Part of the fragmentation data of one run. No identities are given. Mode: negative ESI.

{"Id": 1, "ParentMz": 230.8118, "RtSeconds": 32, "mz_array": [126.9053, 230.8110, 228.8139, 122.0248, 120.9134], "intensity_array": [100.0, 47.7, 38.9, 8.4, 8.0]}

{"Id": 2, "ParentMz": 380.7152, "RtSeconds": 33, "mz_array": [126.9053, 380.7158], "intensity_array": [100.0, 13.9]}

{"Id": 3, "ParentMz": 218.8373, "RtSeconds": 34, "mz_array": [174.8413, 126.9055, 172.8440, 173.8461], "intensity_array": [100.0, 6.9, 1.9, 1.8]}

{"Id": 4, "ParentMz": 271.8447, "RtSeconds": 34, "mz_array": [126.9050, 126.7591], "intensity_array": [100.0, 5.2]}

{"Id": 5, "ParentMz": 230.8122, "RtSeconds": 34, "mz_array": [126.9056, 126.9864, 170.9773], "intensity_array": [100.0, 14.2, 14.2]}

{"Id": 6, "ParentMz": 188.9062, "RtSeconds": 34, "mz_array": [126.9053], "intensity_array": [100.0]}

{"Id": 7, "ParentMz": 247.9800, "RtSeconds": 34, "mz_array": [126.9069, 175.8438], "intensity_array": [100.0, 23.6]}

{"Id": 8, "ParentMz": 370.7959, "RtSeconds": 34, "mz_array": [126.9041, 175.8729, 158.8462, 177.8714], "intensity_array": [100.0, 56.7, 31.2, 28.4]}

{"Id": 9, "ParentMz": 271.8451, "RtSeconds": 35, "mz_array": [126.9055], "intensity_array": [100.0]}

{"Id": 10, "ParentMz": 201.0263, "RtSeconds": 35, "mz_array": [118.9132], "intensity_array": [100.0]}

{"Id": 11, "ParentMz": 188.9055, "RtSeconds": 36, "mz_array": [126.9054], "intensity_array": [100.0]}

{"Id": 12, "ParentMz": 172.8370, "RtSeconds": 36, "mz_array": [128.8934], "intensity_array": [100.0]}

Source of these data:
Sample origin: Asparagopsis taxiformis
MS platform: Bruker timsTOF
Preparation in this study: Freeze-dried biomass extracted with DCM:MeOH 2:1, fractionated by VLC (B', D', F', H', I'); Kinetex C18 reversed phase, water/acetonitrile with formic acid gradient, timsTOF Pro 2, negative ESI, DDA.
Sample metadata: sampling year: 2023; material: gametophyte thalli; time: Spring; site: Bat galim
Data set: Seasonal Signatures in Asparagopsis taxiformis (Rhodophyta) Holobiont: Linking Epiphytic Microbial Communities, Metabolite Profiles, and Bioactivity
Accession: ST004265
